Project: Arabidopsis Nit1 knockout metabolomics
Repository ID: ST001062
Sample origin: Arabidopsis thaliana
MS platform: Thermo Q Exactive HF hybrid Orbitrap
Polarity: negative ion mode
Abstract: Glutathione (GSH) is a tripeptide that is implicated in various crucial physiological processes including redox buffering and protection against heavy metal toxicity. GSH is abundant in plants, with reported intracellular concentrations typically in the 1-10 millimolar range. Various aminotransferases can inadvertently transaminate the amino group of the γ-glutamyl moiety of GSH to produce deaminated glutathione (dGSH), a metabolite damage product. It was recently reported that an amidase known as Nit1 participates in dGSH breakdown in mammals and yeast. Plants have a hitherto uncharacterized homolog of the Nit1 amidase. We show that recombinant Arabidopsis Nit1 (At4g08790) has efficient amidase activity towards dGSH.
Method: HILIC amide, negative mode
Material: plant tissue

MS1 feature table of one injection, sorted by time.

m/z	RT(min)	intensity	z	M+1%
88.0391	7.95	4.7e5	-	-
310.0185	7.95	2.7e5	-	-
91.0024	7.96	1.9e6	-	-
252.0548	7.96	1.2e6	1	9
130.0499	7.96	2.8e6	1	6
71.0125	7.96	1.9e6	1	4
146.9650	7.96	7.6e5	-	-
207.0506	7.97	3.5e6	1	6
163.0603	7.97	2.8e6	1	6
89.0232	7.97	2.3e6	-	-
193.0712	7.97	1.1e6	-	-
294.0446	7.97	9.7e5	-	-
239.0593	7.97	8.7e5	1	8
227.9970	7.97	8.6e5	-	-
150.0479	7.97	8.1e5	1	17
105.0181	7.97	7.8e5	-	-
72.9917	7.97	7.4e5	-	-
345.1039	7.97	6.2e5	-	-
117.0181	7.97	5.3e5	-	-
277.0545	7.97	5.2e5	-	-
75.0074	7.97	3.3e5	-	-
401.0938	7.97	2.8e5	-	-
215.1146	7.97	2.8e5	-	-
221.0664	7.97	2.8e5	-	-
202.0716	7.97	2.7e5	-	-
88.0391	7.98	4.2e6	1	3
287.0523	7.98	2.6e6	1	11
419.1410	7.98	1.4e6	1	15
91.0580	7.98	1.1e6	-	-
237.0436	7.98	9.1e5	-	-
111.0188	7.98	7.7e5	-	-
116.0059	7.98	7.5e5	-	-
85.0281	7.98	4.1e5	-	-
254.0153	7.98	4.0e5	-	-
205.0713	7.98	3.7e5	-	-
249.0617	7.98	2.7e5	-	-
366.0678	7.99	1.1e6	1	14
245.0302	7.99	5.9e5	-	-
371.0596	7.99	3.5e5	-	-
629.1352	7.99	3.4e5	-	-
385.0448	7.99	3.2e5	-	-
417.0792	7.99	3.1e5	-	-
111.0076	7.99	3.0e5	-	-
367.0338	7.99	2.7e5	-	-
154.9647	7.99	3.1e5	-	-
248.0774	7.99	3.0e5	-	-
160.0607	8.00	8.9e5	-	-
213.0780	8.00	3.2e5	-	-
88.0392	8.02	1.5e6	-	-
133.0069	8.03	6.0e5	-	-
118.0498	8.03	2.7e5	-	-
61.9870	8.04	4.3e6	-	-
146.0813	8.04	1.2e6	1	6
493.1780	8.04	1.1e6	1	21
159.0766	8.04	6.8e5	1	9
307.0673	8.04	2.9e5	-	-
283.1036	8.05	2.9e6	1	11
346.0993	8.05	2.4e6	1	12
341.0913	8.05	7.6e5	-	-
251.0773	8.05	4.2e5	-	-
348.0874	8.05	3.2e5	-	-
319.0803	8.05	2.7e5	-	-
329.1092	8.06	3.7e6	1	13
449.1515	8.06	5.0e5	-	-
395.0962	8.06	2.0e6	1	12
78.9577	8.06	8.6e5	-	-
183.9736	8.06	3.3e5	-	-
91.0024	8.07	1.9e6	1	3
302.0731	8.07	1.5e6	-	-
351.0700	8.08	2.0e6	1	10
310.0572	8.08	1.8e6	1	15
239.0772	8.08	1.3e6	1	8
450.1552	8.08	3.7e5	-	-
216.0623	8.08	3.7e5	-	-
318.0944	8.08	2.9e5	-	-
210.9101	8.08	2.8e5	-	-
535.1550	8.08	2.7e5	-	-
266.0672	8.09	3.6e5	-	-
110.9841	8.10	4.7e6	-	-
222.9776	8.11	1.2e6	-	-
99.0075	8.11	4.3e5	-	-
195.9623	8.11	4.2e5	-	-
278.0342	8.11	3.9e5	1	19
234.0440	8.11	3.6e5	-	-
205.0712	8.11	2.7e5	-	-
119.0531	8.12	1.9e6	-	-
78.9577	8.12	1.8e6	-	-
202.0352	8.12	1.4e6	1	9
250.0391	8.12	1.3e6	1	12
233.0776	8.12	6.7e5	-	-
407.0963	8.12	6.1e5	1	20
419.1410	8.12	5.9e5	-	-
255.0003	8.12	5.3e5	-	-
291.0484	8.12	4.4e5	1	17
347.0385	8.12	4.3e5	-	-
278.0519	8.12	4.3e5	-	-
244.9597	8.12	4.1e5	-	-
356.9526	8.12	2.9e5	-	-
375.0599	8.12	2.7e5	-	-
295.1035	8.13	4.0e6	1	12
